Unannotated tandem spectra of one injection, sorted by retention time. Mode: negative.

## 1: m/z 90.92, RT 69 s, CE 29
strong (>30%): 90.80
medium (5-30%): 89.99

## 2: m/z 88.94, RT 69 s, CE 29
strong (>30%): 88.70
weak (<5%): 70.93

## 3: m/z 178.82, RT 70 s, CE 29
strong (>30%): 134.67
medium (5-30%): 160.91 142.90

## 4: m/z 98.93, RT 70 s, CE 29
strong (>30%): 98.74
weak (<5%): 54.67

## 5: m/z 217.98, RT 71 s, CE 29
strong (>30%): 120.69

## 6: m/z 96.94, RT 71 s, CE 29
strong (>30%): 96.69
weak (<5%): 52.79

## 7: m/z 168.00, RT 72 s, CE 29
strong (>30%): 123.78 147.97

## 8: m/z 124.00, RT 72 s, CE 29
strong (>30%): 61.78 79.49
medium (5-30%): 123.88
weak (<5%): 104.90

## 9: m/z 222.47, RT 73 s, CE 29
strong (>30%): 178.66
medium (5-30%): 204.86 203.92 134.85
weak (<5%): 151.93 194.91 177.09

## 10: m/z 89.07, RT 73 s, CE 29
strong (>30%): 88.81
weak (<5%): 74.88

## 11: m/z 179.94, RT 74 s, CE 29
strong (>30%): 162.81 179.80
medium (5-30%): 118.88 134.72 135.95 92.75 163.89
weak (<5%): 160.83

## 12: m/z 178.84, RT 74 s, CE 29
strong (>30%): 162.92 134.79
medium (5-30%): 118.80 135.79 92.81 160.93 134.14
weak (<5%): 142.91

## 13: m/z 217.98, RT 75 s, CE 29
strong (>30%): 120.77

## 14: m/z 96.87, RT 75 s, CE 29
strong (>30%): 96.70
weak (<5%): 52.73 78.87

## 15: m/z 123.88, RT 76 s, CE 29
strong (>30%): 61.77 79.58
medium (5-30%): 123.90
weak (<5%): 104.90

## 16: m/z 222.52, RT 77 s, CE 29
strong (>30%): 178.66
medium (5-30%): 208.81
weak (<5%): 205.00 162.98

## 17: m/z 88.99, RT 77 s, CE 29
strong (>30%): 88.67
weak (<5%): 58.96 60.02

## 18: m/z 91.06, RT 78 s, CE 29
strong (>30%): 90.73
weak (<5%): 88.88

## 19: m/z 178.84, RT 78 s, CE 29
strong (>30%): 134.73
medium (5-30%): 160.82 162.99 142.89
weak (<5%): 118.85

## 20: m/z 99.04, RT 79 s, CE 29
strong (>30%): 98.75
weak (<5%): 54.66

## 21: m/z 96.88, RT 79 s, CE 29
strong (>30%): 96.66
weak (<5%): 52.68

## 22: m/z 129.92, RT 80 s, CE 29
strong (>30%): 129.86
weak (<5%): 128.79

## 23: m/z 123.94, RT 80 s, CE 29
strong (>30%): 61.79 79.87
medium (5-30%): 79.22 123.84 104.92

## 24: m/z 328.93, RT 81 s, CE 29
strong (>30%): 285.11

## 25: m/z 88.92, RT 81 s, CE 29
strong (>30%): 88.75
weak (<5%): 70.90

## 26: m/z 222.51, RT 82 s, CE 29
strong (>30%): 178.73
medium (5-30%): 205.14
weak (<5%): 204.25 214.14

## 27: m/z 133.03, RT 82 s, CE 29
strong (>30%): 132.94

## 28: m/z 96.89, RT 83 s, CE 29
strong (>30%): 96.77
weak (<5%): 52.71

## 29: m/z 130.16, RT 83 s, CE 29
strong (>30%): 129.95
weak (<5%): 128.85

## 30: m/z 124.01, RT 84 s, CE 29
strong (>30%): 61.76 79.58
medium (5-30%): 123.85 104.91

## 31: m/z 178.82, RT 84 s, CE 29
strong (>30%): 134.79
medium (5-30%): 132.87 160.85 142.97
weak (<5%): 88.87 118.85

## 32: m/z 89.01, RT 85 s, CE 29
strong (>30%): 88.77
weak (<5%): 74.91

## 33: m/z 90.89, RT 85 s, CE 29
strong (>30%): 90.66
medium (5-30%): 89.78

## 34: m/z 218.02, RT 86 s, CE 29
strong (>30%): 87.70
medium (5-30%): 145.94

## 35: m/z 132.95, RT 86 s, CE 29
strong (>30%): 132.94

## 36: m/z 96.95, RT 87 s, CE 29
strong (>30%): 96.69
weak (<5%): 52.65

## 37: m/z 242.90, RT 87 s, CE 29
strong (>30%): 170.93 162.84
medium (5-30%): 200.08 96.76
weak (<5%): 163.99 172.00

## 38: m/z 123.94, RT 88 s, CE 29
strong (>30%): 61.69 79.83
medium (5-30%): 79.23 123.78 104.87

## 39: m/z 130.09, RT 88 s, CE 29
strong (>30%): 129.87
weak (<5%): 84.85 110.97 111.84 112.84

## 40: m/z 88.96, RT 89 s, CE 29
strong (>30%): 88.93
medium (5-30%): 87.99

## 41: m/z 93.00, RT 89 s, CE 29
strong (>30%): 92.77
weak (<5%): 90.58 73.67 59.92

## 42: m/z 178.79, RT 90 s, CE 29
strong (>30%): 134.63
medium (5-30%): 160.93 133.09 142.84 88.79 118.83

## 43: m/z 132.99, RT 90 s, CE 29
strong (>30%): 133.00
weak (<5%): 114.93

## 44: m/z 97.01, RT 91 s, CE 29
strong (>30%): 96.73
weak (<5%): 52.80

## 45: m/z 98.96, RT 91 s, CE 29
strong (>30%): 98.69
weak (<5%): 54.65

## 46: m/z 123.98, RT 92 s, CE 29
strong (>30%): 61.79 79.75
medium (5-30%): 123.85 79.06
weak (<5%): 104.84

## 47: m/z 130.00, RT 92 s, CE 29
strong (>30%): 129.85
weak (<5%): 84.76

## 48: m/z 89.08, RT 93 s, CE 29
strong (>30%): 88.62

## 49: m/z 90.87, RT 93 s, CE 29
strong (>30%): 90.79
medium (5-30%): 89.87

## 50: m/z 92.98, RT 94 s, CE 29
strong (>30%): 92.74
weak (<5%): 60.92 61.93 89.87

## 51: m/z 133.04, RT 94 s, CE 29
strong (>30%): 132.93
weak (<5%): 114.85

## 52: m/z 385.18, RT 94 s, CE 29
strong (>30%): 222.90

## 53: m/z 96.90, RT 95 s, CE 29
strong (>30%): 96.71
weak (<5%): 52.79

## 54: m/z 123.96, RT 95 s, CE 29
strong (>30%): 61.77 79.56
medium (5-30%): 123.81 104.91
weak (<5%): 103.94

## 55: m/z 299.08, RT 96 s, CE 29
strong (>30%): 136.72

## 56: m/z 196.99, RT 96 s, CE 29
strong (>30%): 61.63
weak (<5%): 152.91

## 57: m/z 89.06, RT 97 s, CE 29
strong (>30%): 88.85
medium (5-30%): 87.96

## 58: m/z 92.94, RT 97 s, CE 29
strong (>30%): 92.86
weak (<5%): 73.92

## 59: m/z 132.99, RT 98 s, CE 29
strong (>30%): 132.89
weak (<5%): 114.85

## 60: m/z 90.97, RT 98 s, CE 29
strong (>30%): 90.75
medium (5-30%): 89.76

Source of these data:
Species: Nicotiana tabacum
Preparation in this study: Lyophilized leaf (6 mg) extracted in methanol with recovery standards on a MicroLab STAR system; split for LC and GC. LC-MS on Thermo LTQ in positive and negative ion modes.
Material: leaf
Strain: White Burley
Method: LC-MS negative ion mode, Thermo LTQ
Title: M-CMV infected Nicotiana tabacum
